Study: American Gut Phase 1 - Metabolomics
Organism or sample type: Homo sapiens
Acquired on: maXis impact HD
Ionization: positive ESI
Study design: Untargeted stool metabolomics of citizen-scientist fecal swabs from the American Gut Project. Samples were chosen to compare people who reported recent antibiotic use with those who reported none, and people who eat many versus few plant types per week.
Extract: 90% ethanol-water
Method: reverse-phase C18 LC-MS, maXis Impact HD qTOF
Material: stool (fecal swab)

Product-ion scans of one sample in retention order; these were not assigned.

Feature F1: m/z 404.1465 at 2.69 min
130.0632 | 29.03 / 183.0908 | 52.29 / 184.0755 | 100.00 / 185.0781 | 11.35 / 212.0713 | 12.89 / 227.1476 | 11.35 / 229.0977 | 95.21 / 230.0946 | 11.92 / 255.1151 | 10.38 / 275.0718 | 9.42 / 301.0909 | 24.04 / 319.1063 | 14.81 / 331.1300 | 18.08 / 341.1134 | 17.11 / 383.0748 | 39.04 / 401.0805 | 35.01 / 402.1485 | 10.38 / 404.1484 | 70.56

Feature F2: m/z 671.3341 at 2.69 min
111.1171 | 6.91 / 184.0730 | 4.97 / 220.9750 | 9.94 / 225.0495 | 5.18 / 230.0756 | 12.10 / 252.1375 | 14.04 / 259.1294 | 5.83 / 272.0871 | 23.97 / 309.1007 | 5.40 / 317.1104 | 5.29 / 344.1357 | 11.12 / 346.1481 | 6.37 / 368.1917 | 11.66 / 380.2022 | 6.37 / 430.1808 | 5.83 / 431.1950 | 5.08 / 558.2593 | 10.91 / 671.3401 | 100.00

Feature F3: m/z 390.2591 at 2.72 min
89.0592 | 39.84 / 133.0853 | 36.40 / 134.0887 | 2.62 / 177.1114 | 19.03 / 221.1395 | 4.22 / 265.1624 | 2.31 / 283.1761 | 3.15 / 327.2006 | 3.36 / 371.2282 | 100.00 / 372.2318 | 21.75 / 373.2349 | 3.45 / 388.2538 | 18.44

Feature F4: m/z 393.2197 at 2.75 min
86.0969 | 6.43 / 128.1058 | 14.49 / 148.0564 | 7.48 / 154.1273 | 4.19 / 170.1157 | 5.53 / 215.0999 | 3.89 / 234.1343 | 100.00 / 235.1360 | 5.23 / 236.1357 | 5.68 / 287.1991 | 8.97 / 391.1455 | 4.04 / 391.2058 | 7.55

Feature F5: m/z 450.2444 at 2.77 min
114.0905 | 34.55 / 132.1011 | 17.09 / 143.1187 | 8.14 / 171.1140 | 11.69 / 181.0932 | 14.65 / 189.1226 | 26.78 / 199.1086 | 17.53 / 216.1216 | 11.54 / 231.1311 | 14.12 / 288.1930 | 33.13 / 312.1990 | 7.32 / 330.2021 | 100.00 / 331.1967 | 11.91 / 366.2054 | 11.32 / 396.2138 | 9.91 / 414.2238 | 19.23 / 432.2440 | 8.58 / 450.2446 | 46.22

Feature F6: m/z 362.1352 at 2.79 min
130.0639 | 27.17 / 154.0665 | 5.03 / 156.0792 | 12.08 / 168.0856 | 5.88 / 182.0825 | 4.54 / 183.0907 | 33.84 / 184.0753 | 100.00 / 185.0801 | 21.88 / 185.1057 | 4.67 / 188.0707 | 13.48 / 205.0931 | 4.81 / 211.1467 | 4.31 / 229.0973 | 93.26 / 230.1004 | 15.32 / 247.1097 | 6.92 / 289.1147 | 17.20 / 316.1256 | 5.39 / 362.1359 | 66.75

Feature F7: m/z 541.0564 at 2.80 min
108.0428 | 2.25 / 156.0103 | 54.54 / 157.0172 | 2.03 / 213.1229 | 3.21 / 271.0310 | 100.00 / 272.0334 | 9.36 / 273.0276 | 11.30 / 403.0838 | 2.57 / 539.2906 | 2.48

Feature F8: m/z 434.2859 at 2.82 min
87.0441 | 2.37 / 89.0592 | 34.33 / 90.0629 | 2.16 / 133.0853 | 38.13 / 134.0892 | 3.48 / 177.1115 | 17.32 / 221.1371 | 6.26 / 265.1632 | 2.98 / 309.1945 | 2.36 / 327.2001 | 3.25 / 415.2542 | 100.00 / 416.2578 | 19.17 / 417.2616 | 4.08 / 432.2794 | 32.03 / 434.2877 | 2.05

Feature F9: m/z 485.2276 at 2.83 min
180.1021 | 21.30 / 181.1073 | 7.39 / 224.1072 | 4.21 / 271.0311 | 3.83 / 293.1410 | 4.48 / 294.1469 | 4.14 / 295.1552 | 8.03 / 298.1045 | 4.89 / 307.2012 | 6.12 / 350.2016 | 4.65 / 363.2033 | 5.61 / 421.2134 | 7.97 / 423.2288 | 100.00 / 424.2296 | 26.54 / 425.2369 | 4.21 / 465.2080 | 7.01 / 483.2162 | 4.21 / 485.2263 | 19.76

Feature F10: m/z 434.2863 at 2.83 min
89.0590 | 36.40 / 133.0853 | 38.65 / 134.0894 | 2.74 / 177.1119 | 18.73 / 221.1366 | 4.08 / 265.1658 | 2.50 / 283.1778 | 2.03 / 327.2033 | 4.72 / 371.2271 | 4.80 / 415.2538 | 100.00 / 416.2566 | 21.58 / 417.2592 | 4.35 / 432.2803 | 31.81

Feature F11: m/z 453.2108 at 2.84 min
164.0715 | 2.88 / 192.0674 | 2.02 / 310.1729 | 2.20 / 393.2083 | 7.10 / 394.2124 | 2.23 / 451.2153 | 100.00 / 453.2121 | 21.79

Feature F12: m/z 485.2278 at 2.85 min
122.0942 | 4.93 / 180.1009 | 20.95 / 181.1091 | 9.33 / 182.1149 | 5.00 / 224.1045 | 4.60 / 247.1832 | 3.66 / 257.1625 | 4.36 / 271.1807 | 4.16 / 294.1494 | 4.30 / 295.1562 | 11.44 / 304.1319 | 11.04 / 316.1772 | 4.90 / 350.1976 | 5.34 / 363.2065 | 4.57 / 423.2292 | 100.00 / 424.2299 | 22.79 / 425.2299 | 3.76 / 485.2259 | 24.07

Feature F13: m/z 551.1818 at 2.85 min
128.0607 | 5.62 / 129.0664 | 7.70 / 156.0813 | 10.12 / 157.0841 | 5.36 / 183.0901 | 23.79 / 184.0749 | 90.04 / 185.0796 | 9.34 / 211.0863 | 8.13 / 285.1179 | 8.13 / 312.1457 | 5.71 / 317.1072 | 5.54 / 349.1199 | 19.12 / 350.1269 | 6.32 / 358.1382 | 31.57 / 359.1479 | 7.79 / 405.1026 | 13.06 / 549.2090 | 5.45 / 551.1802 | 100.00

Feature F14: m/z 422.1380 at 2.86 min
130.0638 | 8.11 / 156.0809 | 4.72 / 166.0546 | 2.92 / 182.0857 | 2.37 / 183.0918 | 24.96 / 184.0753 | 52.00 / 185.0807 | 6.27 / 188.0711 | 3.75 / 194.0603 | 3.65 / 229.0968 | 68.55 / 230.1004 | 7.82 / 257.0919 | 4.93 / 285.1253 | 5.67 / 293.0780 | 4.65 / 295.1064 | 2.79 / 349.1220 | 25.15 / 350.1248 | 5.12 / 422.1381 | 100.00

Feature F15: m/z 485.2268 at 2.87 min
175.0871 | 4.45 / 180.1018 | 20.59 / 181.1091 | 6.30 / 182.1179 | 8.05 / 244.1305 | 4.50 / 291.1282 | 3.41 / 295.1553 | 9.00 / 299.1407 | 4.07 / 303.1537 | 4.59 / 316.1776 | 5.73 / 350.1975 | 6.11 / 363.2070 | 11.83 / 421.2122 | 5.59 / 423.2285 | 100.00 / 424.2331 | 18.47 / 467.1802 | 3.36 / 483.2560 | 3.31 / 485.2250 | 14.67

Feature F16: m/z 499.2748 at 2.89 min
84.0812 | 20.54 / 99.0429 | 22.56 / 101.0581 | 13.46 / 111.0447 | 16.50 / 127.0740 | 14.14 / 155.0688 | 19.53 / 178.1056 | 14.48 / 190.0337 | 13.46 / 198.0802 | 17.18 / 213.1234 | 20.20 / 260.1237 | 14.48 / 273.1035 | 25.59 / 352.1796 | 20.20 / 357.1423 | 17.18 / 386.1947 | 28.27 / 483.2226 | 19.19 / 497.2247 | 35.01 / 499.2747 | 100.00

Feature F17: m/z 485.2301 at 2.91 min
180.1016 | 13.05 / 181.1078 | 3.75 / 182.1155 | 3.64 / 257.1638 | 3.20 / 294.1501 | 4.40 / 295.1536 | 8.02 / 298.1429 | 3.54 / 317.1799 | 3.25 / 350.2007 | 3.99 / 363.2061 | 4.61 / 408.2074 | 3.68 / 423.2287 | 47.51 / 424.2310 | 13.87 / 467.2173 | 17.13 / 468.2232 | 6.89 / 482.2642 | 100.00 / 483.2697 | 28.76 / 485.2277 | 11.20

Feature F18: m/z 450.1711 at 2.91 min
114.0897 | 14.17 / 189.1243 | 26.54 / 227.1010 | 19.34 / 267.1267 | 15.72 / 288.1895 | 47.17 / 290.0801 | 17.27 / 291.1024 | 64.94 / 291.1534 | 15.47 / 292.1060 | 22.68 / 293.0965 | 14.43 / 307.1170 | 23.45 / 331.2084 | 14.43 / 337.1589 | 14.43 / 366.1443 | 52.59 / 367.1442 | 17.53 / 408.1587 | 100.00 / 409.1547 | 25.78 / 448.1763 | 20.87

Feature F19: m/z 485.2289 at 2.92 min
180.1019 | 11.31 / 181.1073 | 3.59 / 182.1165 | 4.45 / 244.1317 | 3.99 / 294.1517 | 5.06 / 295.1571 | 6.97 / 296.1609 | 3.25 / 350.1977 | 5.53 / 363.2084 | 5.74 / 408.2049 | 4.56 / 423.2262 | 50.63 / 424.2308 | 14.62 / 439.2242 | 4.40 / 467.2174 | 19.26 / 468.2243 | 6.45 / 482.2653 | 100.00 / 483.2669 | 36.99 / 485.2296 | 12.65

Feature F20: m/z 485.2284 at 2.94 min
180.1015 | 24.30 / 181.1066 | 7.60 / 182.1174 | 6.16 / 224.1044 | 5.46 / 244.1320 | 5.65 / 294.1496 | 5.63 / 295.1566 | 12.57 / 350.1974 | 7.59 / 363.2086 | 8.98 / 408.2028 | 6.02 / 423.2276 | 100.00 / 424.2306 | 28.64 / 439.2202 | 7.77 / 467.2173 | 43.21 / 468.2200 | 10.77 / 482.2654 | 86.38 / 483.2684 | 24.91 / 485.2273 | 28.74

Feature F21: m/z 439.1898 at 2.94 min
134.0976 | 2.86 / 181.1061 | 2.39 / 206.1189 | 10.82 / 234.1143 | 2.04 / 241.0763 | 6.07 / 250.0850 | 2.45 / 280.1149 | 2.08 / 296.0948 | 3.12 / 314.1066 | 100.00 / 315.1080 | 13.50 / 316.1002 | 4.56 / 437.2367 | 8.47 / 439.1862 | 11.17

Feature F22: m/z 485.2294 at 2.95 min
180.1018 | 16.93 / 294.1486 | 4.53 / 295.1570 | 8.72 / 298.1453 | 4.28 / 316.1772 | 5.53 / 317.1847 | 4.42 / 350.1998 | 5.69 / 363.2065 | 6.41 / 408.2047 | 3.93 / 423.2279 | 100.00 / 424.2313 | 24.73 / 425.2345 | 4.47 / 439.2206 | 7.97 / 467.2174 | 44.78 / 468.2211 | 14.07 / 482.2665 | 41.63 / 483.2662 | 13.28 / 485.2291 | 35.64

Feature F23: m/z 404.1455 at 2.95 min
127.1224 | 4.21 / 130.0641 | 18.76 / 144.0820 | 3.46 / 146.0584 | 2.59 / 156.0822 | 8.87 / 159.0905 | 2.73 / 173.1278 | 27.08 / 183.0910 | 26.90 / 184.0760 | 100.00 / 185.0787 | 14.05 / 188.0713 | 9.12 / 194.0575 | 3.39 / 229.0969 | 59.57 / 230.1004 | 6.34 / 331.1259 | 7.87 / 358.1394 | 2.77 / 387.1266 | 3.05 / 404.1449 | 59.42

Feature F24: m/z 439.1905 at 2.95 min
126.0904 | 5.32 / 206.1183 | 10.20 / 241.0747 | 6.63 / 254.0824 | 2.13 / 268.1028 | 2.65 / 296.0968 | 4.52 / 314.1053 | 100.00 / 315.1093 | 9.30 / 316.1038 | 4.52 / 437.2408 | 7.07 / 439.1873 | 16.32

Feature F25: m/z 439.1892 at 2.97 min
126.0912 | 3.45 / 167.0743 | 2.64 / 206.1190 | 11.04 / 241.0741 | 2.09 / 242.0827 | 2.29 / 268.0978 | 5.31 / 296.1104 | 2.93 / 314.1055 | 100.00 / 315.1062 | 15.10 / 316.1024 | 5.96 / 409.2532 | 2.03 / 419.1970 | 2.51 / 437.2435 | 6.47 / 439.1900 | 20.03

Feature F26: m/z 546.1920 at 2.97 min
89.0601 | 8.03 / 99.0424 | 9.77 / 133.0851 | 11.59 / 163.0854 | 9.94 / 243.1178 | 5.57 / 305.1632 | 10.22 / 329.0539 | 6.02 / 357.0909 | 9.03 / 360.1551 | 6.11 / 367.1164 | 4.84 / 385.0859 | 30.03 / 387.0794 | 5.11 / 403.0954 | 100.00 / 404.0919 | 23.72 / 405.0927 | 10.03 / 543.3015 | 30.83 / 544.3040 | 19.07 / 546.1915 | 73.24

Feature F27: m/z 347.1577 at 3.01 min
86.0982 | 6.14 / 110.0661 | 2.80 / 130.0637 | 3.58 / 164.0704 | 3.28 / 183.0934 | 2.86 / 184.0740 | 6.08 / 188.0703 | 3.52 / 204.0637 | 23.72 / 205.0986 | 3.16 / 213.1021 | 3.34 / 222.1503 | 2.86 / 229.0942 | 2.80 / 230.1021 | 4.89 / 277.1061 | 3.28 / 300.1377 | 3.99 / 345.0880 | 2.86 / 345.1401 | 43.14 / 347.1565 | 100.00

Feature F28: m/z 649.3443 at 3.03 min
124.0747 | 3.62 / 126.0932 | 3.05 / 136.0769 | 9.64 / 164.0699 | 59.67 / 165.0726 | 2.32 / 182.0807 | 100.00 / 183.0844 | 12.16 / 305.1501 | 6.25 / 307.1618 | 5.73 / 323.1601 | 17.55 / 324.1607 | 6.70 / 324.2257 | 3.62 / 325.1770 | 46.46 / 326.1780 | 10.42

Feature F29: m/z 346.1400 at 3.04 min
128.1056 | 4.43 / 129.0717 | 3.92 / 130.0650 | 14.36 / 136.0755 | 3.98 / 144.0787 | 4.49 / 156.0818 | 11.22 / 162.0553 | 4.15 / 168.0843 | 5.72 / 183.0918 | 38.48 / 184.0759 | 100.00 / 185.0775 | 11.50 / 185.1064 | 4.54 / 204.0618 | 7.97 / 229.0977 | 54.93 / 230.1036 | 4.88 / 273.1228 | 11.33 / 329.1237 | 5.44 / 346.1432 | 20.41

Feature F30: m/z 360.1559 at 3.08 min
86.0978 | 7.97 / 115.0544 | 9.74 / 126.0896 | 13.57 / 132.0979 | 11.80 / 144.1056 | 12.83 / 154.0484 | 8.56 / 155.1167 | 9.88 / 170.0596 | 100.00 / 171.0620 | 7.37 / 183.0875 | 7.08 / 183.1117 | 19.32 / 214.1457 | 6.79 / 215.0854 | 10.03 / 287.1370 | 14.31 / 298.0044 | 7.08 / 314.2142 | 7.97 / 324.1862 | 7.97 / 342.2043 | 10.17

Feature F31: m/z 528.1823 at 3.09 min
175.0861 | 4.10 / 184.0712 | 3.67 / 207.1131 | 3.56 / 216.0998 | 3.72 / 217.1086 | 7.12 / 238.0171 | 3.12 / 332.0251 | 3.17 / 346.1400 | 3.34 / 389.0802 | 9.63 / 403.0962 | 9.36 / 454.1137 | 4.76 / 494.1499 | 3.50 / 511.1553 | 4.54 / 512.1705 | 3.83 / 525.2899 | 27.64 / 526.2404 | 3.34 / 526.2867 | 8.21 / 528.1812 | 100.00

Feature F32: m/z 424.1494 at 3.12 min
115.0578 | 6.61 / 162.0944 | 5.05 / 169.0732 | 5.88 / 170.0589 | 100.00 / 171.0616 | 14.97 / 172.0546 | 4.78 / 215.0820 | 8.81 / 229.0950 | 6.34 / 230.0581 | 5.23 / 245.0909 | 4.96 / 276.0631 | 7.81 / 277.0668 | 5.88 / 313.1277 | 8.17 / 351.1280 | 15.61 / 361.1516 | 7.99 / 407.1653 | 21.95 / 422.1454 | 6.98 / 424.1495 | 18.18

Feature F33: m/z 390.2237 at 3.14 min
132.1030 | 27.95 / 138.0934 | 17.63 / 151.0522 | 15.20 / 156.0993 | 37.38 / 167.1152 | 34.35 / 170.0598 | 31.01 / 189.1209 | 18.85 / 195.1158 | 17.93 / 223.1062 | 83.30 / 241.1146 | 15.20 / 255.1371 | 29.17 / 273.1564 | 17.32 / 297.2020 | 17.02 / 319.1090 | 18.24 / 354.2012 | 100.00 / 355.1997 | 29.49 / 372.2142 | 21.28 / 390.2246 | 90.58

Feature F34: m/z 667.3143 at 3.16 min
106.0831 | 1.80 / 147.0621 | 1.65 / 180.1019 | 2.73 / 183.1073 | 1.73 / 285.1219 | 2.03 / 307.1645 | 2.76 / 363.1215 | 1.80 / 383.0946 | 1.69 / 534.1711 | 2.23 / 609.3077 | 16.54 / 610.3105 | 4.49 / 611.3106 | 2.76 / 646.3351 | 1.69 / 647.3486 | 2.49 / 664.3720 | 3.19 / 665.3199 | 2.11 / 665.3583 | 2.11 / 667.3152 | 100.00

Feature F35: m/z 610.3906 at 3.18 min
89.0592 | 37.28 / 133.0852 | 39.06 / 177.1110 | 16.53 / 221.1367 | 4.23 / 265.1644 | 2.59 / 591.3571 | 47.46 / 592.3622 | 11.54 / 593.3593 | 3.38 / 608.3852 | 100.00 / 610.3936 | 6.35

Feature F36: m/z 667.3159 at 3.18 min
204.0749 | 4.52 / 209.0990 | 4.25 / 258.1389 | 3.52 / 260.1042 | 4.61 / 304.0690 | 3.44 / 353.1028 | 3.52 / 357.1072 | 5.06 / 359.2263 | 4.16 / 361.1797 | 5.06 / 405.9078 | 3.44 / 609.3168 | 9.86 / 610.3206 | 7.96 / 611.2922 | 3.62 / 646.3461 | 4.25 / 664.3597 | 4.52 / 665.2808 | 7.87 / 665.3427 | 4.52 / 667.3140 | 100.00

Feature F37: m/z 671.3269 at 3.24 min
182.0804 | 2.88 / 204.0632 | 5.50 / 347.1575 | 100.00 / 348.1605 | 20.48 / 349.1663 | 2.41 / 381.1352 | 2.29 / 613.3436 | 5.55

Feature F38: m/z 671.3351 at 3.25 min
164.0708 | 2.45 / 204.0638 | 5.85 / 347.1575 | 100.00 / 348.1612 | 17.14 / 349.1649 | 2.73 / 613.3391 | 8.54 / 614.3517 | 2.70 / 668.3959 | 2.36

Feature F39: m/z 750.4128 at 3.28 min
87.0438 | 4.98 / 89.0581 | 20.78 / 103.0400 | 9.87 / 133.0837 | 12.45 / 134.0904 | 5.66 / 155.0759 | 4.38 / 175.0974 | 4.72 / 182.0798 | 5.66 / 219.1212 | 6.44 / 253.1244 | 4.38 / 261.1284 | 4.55 / 305.1884 | 4.89 / 348.1492 | 4.03 / 375.2062 | 4.81 / 697.3636 | 10.99 / 733.3817 | 23.01 / 734.3859 | 9.19 / 750.4131 | 100.00

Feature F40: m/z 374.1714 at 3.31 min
130.0638 | 21.04 / 144.0788 | 3.47 / 146.0611 | 4.11 / 156.0797 | 11.15 / 170.0580 | 10.31 / 183.0924 | 26.88 / 184.0753 | 100.00 / 185.0777 | 8.22 / 188.0706 | 6.16 / 194.0589 | 4.65 / 229.0979 | 57.03 / 230.1015 | 6.16 / 240.0663 | 4.68 / 301.1568 | 6.06 / 302.1620 | 3.44 / 328.1631 | 4.24 / 357.1436 | 5.62 / 374.1706 | 50.98

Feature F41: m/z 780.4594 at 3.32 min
87.0425 | 6.27 / 89.0589 | 13.88 / 111.0452 | 5.34 / 131.0725 | 10.49 / 133.0864 | 33.91 / 137.0577 | 6.68 / 155.0694 | 15.62 / 175.0983 | 8.53 / 177.1134 | 8.84 / 306.1876 | 5.34 / 331.1616 | 17.88 / 374.1675 | 7.20 / 419.2267 | 4.83 / 474.2243 | 6.37 / 763.4340 | 22.00 / 764.4465 | 11.51 / 777.4160 | 11.72 / 780.4599 | 100.00

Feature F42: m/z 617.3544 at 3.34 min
126.0905 | 19.49 / 166.0876 | 16.81 / 245.9384 | 10.14 / 247.9335 | 7.43 / 269.9394 | 5.94 / 290.9252 | 6.12 / 291.1700 | 62.89 / 292.1764 | 13.84 / 309.1808 | 100.00 / 310.1834 | 14.15 / 329.9595 | 5.57 / 393.9719 | 8.70 / 413.9743 | 6.22 / 455.9873 | 6.70 / 475.9887 | 7.20 / 540.0052 | 16.64 / 558.0128 | 6.27 / 617.3563 | 15.20

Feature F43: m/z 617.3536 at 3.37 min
126.0917 | 12.42 / 166.0852 | 9.67 / 243.9393 | 9.81 / 245.9385 | 9.30 / 246.9178 | 8.18 / 267.9412 | 7.64 / 269.9352 | 7.54 / 291.1708 | 63.87 / 292.1740 | 7.87 / 309.1811 | 100.00 / 310.1838 | 17.04 / 331.1624 | 9.50 / 331.9532 | 9.84 / 393.9741 | 10.93 / 477.9886 | 13.99 / 540.0082 | 15.71 / 558.0201 | 10.39 / 617.3577 | 7.64

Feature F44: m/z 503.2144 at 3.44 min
156.0809 | 6.46 / 170.0596 | 33.47 / 183.0911 | 22.78 / 184.0755 | 78.56 / 185.0799 | 8.27 / 194.0628 | 5.08 / 211.0871 | 4.57 / 301.1557 | 25.07 / 302.1596 | 4.51 / 328.1619 | 4.67 / 347.1248 | 5.20 / 358.1373 | 22.19 / 359.1393 | 5.26 / 484.2100 | 6.46 / 485.2164 | 3.92 / 486.2087 | 7.96 / 501.2486 | 3.79 / 503.2149 | 100.00

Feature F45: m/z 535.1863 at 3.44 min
89.0576 | 8.66 / 126.0919 | 5.40 / 133.0872 | 9.48 / 134.0686 | 7.15 / 144.0814 | 6.21 / 156.0786 | 10.05 / 183.0899 | 27.69 / 184.0753 | 100.00 / 185.0792 | 14.38 / 293.1591 | 12.87 / 333.1238 | 5.71 / 358.1402 | 26.73 / 376.1942 | 6.21 / 516.2264 | 5.15 / 532.2818 | 9.10 / 533.2300 | 6.78 / 533.2964 | 5.08 / 535.1859 | 64.21

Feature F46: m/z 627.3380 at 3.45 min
184.0731 | 13.56 / 231.1137 | 11.60 / 285.1604 | 12.77 / 343.1639 | 12.77 / 344.1723 | 34.45 / 358.1410 | 12.62 / 440.2231 | 9.06 / 466.2329 | 8.26 / 468.2468 | 38.06 / 484.2488 | 26.76 / 486.2546 | 6.89 / 591.3266 | 7.03 / 607.3198 | 14.28 / 609.3312 | 36.47 / 610.3307 | 21.46 / 624.0311 | 33.64 / 625.3198 | 12.70 / 627.3405 | 100.00

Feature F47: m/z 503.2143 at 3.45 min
130.0657 | 3.58 / 156.0818 | 5.95 / 168.0795 | 2.03 / 170.0594 | 11.38 / 171.0624 | 2.10 / 183.0916 | 21.12 / 184.0751 | 86.47 / 185.0776 | 14.47 / 185.1063 | 2.75 / 186.0835 | 1.82 / 194.0602 | 3.03 / 211.0856 | 3.36 / 301.1540 | 17.54 / 302.1542 | 5.06 / 328.1647 | 2.71 / 358.1395 | 23.23 / 359.1432 | 4.77 / 503.2128 | 100.00

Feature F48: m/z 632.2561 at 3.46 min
156.0787 | 9.69 / 170.0557 | 5.00 / 183.0925 | 25.59 / 184.0750 | 100.00 / 185.0791 | 16.74 / 247.1269 | 5.07 / 313.1164 | 10.75 / 317.1155 | 5.22 / 323.0968 | 4.77 / 345.1777 | 5.60 / 358.1379 | 51.17 / 359.1419 | 13.32 / 386.1324 | 4.69 / 485.2449 | 5.00 / 629.2320 | 5.37 / 629.3448 | 6.81 / 630.2411 | 4.85 / 632.2556 | 96.14

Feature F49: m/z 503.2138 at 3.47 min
130.0643 | 2.46 / 156.0807 | 5.42 / 170.0590 | 20.24 / 171.0645 | 2.29 / 183.0905 | 16.00 / 184.0749 | 80.52 / 185.0788 | 11.51 / 186.0813 | 1.92 / 211.0847 | 2.33 / 301.1551 | 22.89 / 302.1591 | 3.36 / 328.1681 | 2.84 / 345.1416 | 1.77 / 358.1390 | 26.12 / 359.1400 | 3.97 / 360.1526 | 2.51 / 503.2141 | 100.00

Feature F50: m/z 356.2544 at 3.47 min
86.0941 | 15.56 / 98.0951 | 53.12 / 126.0890 | 6.20 / 130.0851 | 6.10 / 136.0783 | 11.15 / 155.1194 | 19.24 / 168.1052 | 4.73 / 183.1871 | 40.28 / 194.1176 | 4.73 / 211.1501 | 5.05 / 211.1799 | 100.00 / 212.1839 | 5.99 / 239.1751 | 85.40 / 240.1758 | 12.51 / 243.1705 | 10.72 / 343.1610 | 5.99 / 354.1741 | 5.99 / 356.2532 | 24.71

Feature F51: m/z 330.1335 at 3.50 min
136.0641 | 1.32 / 137.0462 | 41.94 / 138.0500 | 2.19 / 180.0747 | 1.49 / 181.0587 | 2.02 / 223.0441 | 1.46 / 227.1124 | 1.32 / 241.0958 | 1.84 / 242.0847 | 8.34 / 244.0983 | 1.56 / 270.0737 | 2.95 / 284.1250 | 3.41 / 286.1454 | 1.84 / 288.0848 | 5.18 / 311.1714 | 2.43 / 312.1123 | 1.43 / 312.1983 | 1.53 / 330.1333 | 100.00

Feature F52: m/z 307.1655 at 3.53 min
108.0446 | 4.78 / 117.0927 | 4.45 / 122.0593 | 14.06 / 136.0760 | 5.28 / 138.0906 | 15.58 / 140.1070 | 6.78 / 150.0548 | 25.20 / 164.0704 | 10.61 / 174.0918 | 5.55 / 202.1242 | 7.55 / 230.1178 | 13.89 / 244.1341 | 8.05 / 262.1438 | 6.73 / 272.1288 | 19.58 / 289.1543 | 100.00 / 290.1389 | 43.07 / 291.1440 | 8.82 / 307.1663 | 70.56

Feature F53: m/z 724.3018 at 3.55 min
130.0633 | 7.14 / 156.0797 | 6.48 / 180.1013 | 11.55 / 183.0924 | 21.26 / 184.0746 | 36.35 / 185.0794 | 10.89 / 188.0688 | 5.74 / 194.0780 | 4.86 / 211.0811 | 5.08 / 229.0973 | 47.53 / 230.1020 | 7.43 / 319.1687 | 10.01 / 341.1481 | 8.31 / 389.1182 | 5.22 / 406.1420 | 100.00 / 407.1458 | 33.47 / 408.1401 | 8.02 / 416.2693 | 5.22

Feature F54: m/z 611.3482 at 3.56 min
89.0589 | 14.45 / 133.0852 | 9.77 / 166.0858 | 6.32 / 177.1128 | 3.60 / 272.1515 | 3.41 / 285.1598 | 8.57 / 307.1659 | 4.98 / 343.1657 | 6.52 / 344.1736 | 11.05 / 345.1803 | 47.88 / 346.1849 | 11.16 / 470.2643 | 26.46 / 471.2701 | 6.51 / 486.2596 | 23.25 / 487.2653 | 5.89 / 608.3185 | 3.82 / 609.3322 | 15.59 / 611.3432 | 100.00

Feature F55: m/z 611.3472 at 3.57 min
89.0582 | 4.65 / 133.0854 | 6.24 / 166.0875 | 4.98 / 177.1121 | 2.39 / 180.1016 | 3.44 / 271.1471 | 3.29 / 285.1605 | 7.98 / 343.1664 | 4.82 / 344.1733 | 9.83 / 345.1797 | 45.78 / 346.1831 | 9.37 / 359.1620 | 2.36 / 470.2645 | 26.90 / 471.2682 | 6.83 / 486.2577 | 18.84 / 487.2616 | 7.20 / 609.3267 | 9.39 / 611.3445 | 100.00

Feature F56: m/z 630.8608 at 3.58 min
89.0585 | 88.92 / 133.0854 | 100.00 / 134.0884 | 16.33 / 177.1122 | 39.36 / 180.1024 | 16.60 / 221.1372 | 16.06 / 343.1614 | 19.58 / 484.2449 | 41.33 / 485.2467 | 29.79 / 611.3555 | 27.98 / 611.8599 | 18.96 / 619.8729 | 38.45 / 620.3695 | 30.96 / 622.3528 | 53.52 / 622.8499 | 43.24 / 623.3514 | 23.01 / 627.3347 | 40.16 / 628.3356 | 23.91

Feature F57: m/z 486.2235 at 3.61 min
89.0600 | 4.53 / 124.0770 | 4.06 / 138.0917 | 18.32 / 168.0643 | 18.08 / 180.1026 | 4.92 / 182.0795 | 12.49 / 271.1067 | 3.94 / 285.1235 | 6.29 / 286.1096 | 3.26 / 289.1221 | 6.81 / 304.1208 | 5.29 / 343.1681 | 4.26 / 345.1440 | 41.24 / 346.1457 | 6.29 / 349.1385 | 100.00 / 350.1418 | 19.08 / 351.1438 | 4.02 / 486.2247 | 14.18

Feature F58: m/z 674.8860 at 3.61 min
89.0590 | 76.90 / 133.0849 | 82.23 / 177.1124 | 43.87 / 305.1582 | 14.51 / 349.1869 | 20.18 / 393.2102 | 18.46 / 437.2404 | 18.87 / 655.3826 | 27.51 / 663.9004 | 76.22 / 664.4033 | 46.51 / 664.8965 | 25.37 / 666.3761 | 100.00 / 666.8739 | 56.69 / 667.3809 | 16.93 / 667.8859 | 14.59 / 672.4071 | 25.85 / 672.9152 | 13.48 / 674.8817 | 86.33

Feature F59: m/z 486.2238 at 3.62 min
138.0906 | 14.82 / 168.0647 | 13.45 / 180.1018 | 2.21 / 182.0806 | 9.39 / 271.1060 | 2.48 / 286.1073 | 2.60 / 289.1188 | 5.66 / 304.1198 | 2.90 / 331.1283 | 2.31 / 343.1649 | 2.84 / 345.1451 | 34.69 / 346.1473 | 6.49 / 349.1386 | 100.00 / 350.1424 | 19.03 / 351.1478 | 2.55 / 484.2483 | 2.16 / 484.3050 | 2.33 / 486.2235 | 26.51

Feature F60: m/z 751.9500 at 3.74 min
89.0574 | 53.61 / 133.0846 | 100.00 / 177.1108 | 33.89 / 180.0689 | 25.66 / 180.0993 | 21.39 / 239.1467 | 20.73 / 283.1758 | 25.00 / 288.1563 | 22.69 / 303.1705 | 35.86 / 327.2002 | 23.02 / 331.1760 | 20.40 / 419.2210 | 22.36 / 628.3134 | 33.54 / 629.3103 | 24.01 / 743.4379 | 34.86 / 743.9396 | 23.68 / 750.3474 | 44.07 / 751.9542 | 96.39
